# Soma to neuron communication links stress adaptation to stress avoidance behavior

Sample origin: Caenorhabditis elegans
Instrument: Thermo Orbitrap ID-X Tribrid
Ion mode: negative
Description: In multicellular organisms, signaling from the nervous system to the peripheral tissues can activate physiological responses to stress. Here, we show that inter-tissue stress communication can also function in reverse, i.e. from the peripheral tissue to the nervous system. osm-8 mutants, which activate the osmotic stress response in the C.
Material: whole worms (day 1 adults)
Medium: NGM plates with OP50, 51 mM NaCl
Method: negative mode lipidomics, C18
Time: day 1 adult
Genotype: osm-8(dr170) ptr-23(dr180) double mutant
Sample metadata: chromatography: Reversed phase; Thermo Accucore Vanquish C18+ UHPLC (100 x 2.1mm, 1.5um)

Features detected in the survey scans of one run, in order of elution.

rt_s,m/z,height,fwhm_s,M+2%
67,417.2854,6.5e4,21,-
67,257.1075,5.8e4,6,-
67,603.3384,5.5e4,11,-
67,421.2443,5.2e4,26,-
68,371.1714,2.4e5,15,-
68,416.0217,2.4e5,11,-
68,327.2176,1.4e5,38,-
68,429.1915,1.4e5,9,-
68,391.0190,1.3e5,9,-
68,505.2651,1.3e5,15,-
68,373.0086,1.2e5,18,-
68,317.9766,1.2e5,43,-
68,325.2019,1.0e5,33,-
68,297.2070,9.7e4,43,-
68,391.2338,9.1e4,14,-
68,519.2445,8.6e4,26,-
68,436.1822,8.5e4,21,-
68,473.2733,7.7e4,12,-
68,566.9973,7.3e4,24,-
68,405.2490,6.4e4,12,-
68,495.2449,5.8e4,8,-
68,431.2647,5.3e4,113,-
68,513.2701,4.8e4,18,-
70,489.2130,3.0e5,15,-
70,283.1914,2.4e5,15,-
70,328.1665,2.3e5,9,-
70,407.1918,2.3e5,18,-
70,325.2384,2.3e5,14,-
70,347.2072,2.0e5,15,-
70,321.1554,1.7e5,17,-
70,503.2494,1.5e5,14,-
70,419.1920,1.5e5,40,-
70,333.1921,1.5e5,12,-
70,319.1761,1.3e5,15,-
70,301.2019,1.3e5,35,-
70,443.2648,1.3e5,14,-
70,493.2284,1.2e5,15,-
70,421.0759,1.1e5,24,-
70,399.2747,1.0e5,12,-
70,457.2806,1.0e5,12,-
70,397.2959,9.0e4,9,-
70,547.2760,9.0e4,20,-
70,507.2445,8.5e4,17,-
70,470.1873,8.4e4,24,-
70,339.2174,7.7e4,29,-
70,441.2854,7.7e4,33,-
70,353.1966,7.2e4,35,-
70,399.1658,7.1e4,38,-
70,561.2913,7.1e4,11,-
70,425.2906,6.9e4,27,-
70,471.2960,6.7e4,24,-
70,555.2652,6.6e4,17,-
70,529.2655,6.6e4,33,-
70,447.1867,6.5e4,36,-
70,535.3123,6.1e4,9,-
70,332.1432,6.0e4,36,-
70,515.2494,5.8e4,33,-
70,573.2916,5.4e4,12,-
70,575.3434,4.9e4,27,-
71,492.2729,3.4e5,11,-
71,389.1814,3.3e5,157,-
71,535.2328,2.8e5,12,-
71,293.0867,2.6e5,6,-
71,391.1971,2.6e5,14,-
71,427.2336,2.6e5,11,-
71,335.2227,2.4e5,12,-
71,510.2837,2.3e5,8,-
71,285.2071,2.3e5,27,-
71,311.1686,2.1e5,9,-
71,395.1918,1.9e5,12,-
71,325.1842,1.9e5,12,-
71,315.1812,1.8e5,38,-
71,299.1863,1.8e5,35,-
71,361.1501,1.8e5,20,-
71,313.2020,1.7e5,24,-
71,333.2070,1.7e5,15,-
71,449.2388,1.6e5,15,-
71,311.1863,1.6e5,27,-
71,327.1813,1.6e5,35,-
71,349.1501,1.6e5,11,-
71,491.2492,1.6e5,9,-
71,669.1635,1.6e5,8,-
71,433.2442,1.5e5,17,-
71,481.2286,1.5e5,12,-
71,293.1798,1.5e5,11,-
71,463.2184,1.5e5,15,-
71,493.2652,1.4e5,14,-
71,345.2281,1.4e5,9,-
71,251.1650,1.3e5,20,-
71,521.2600,1.3e5,17,-
71,347.1345,1.3e5,20,-
71,453.2341,1.2e5,12,-
71,413.2179,1.2e5,33,-
71,447.0833,1.2e5,8,-
71,377.2177,1.2e5,12,-
71,531.2814,1.1e5,14,-
71,307.1913,1.1e5,11,-
71,363.1657,1.1e5,44,-
71,355.2851,1.1e5,11,-
71,337.2381,1.1e5,20,-
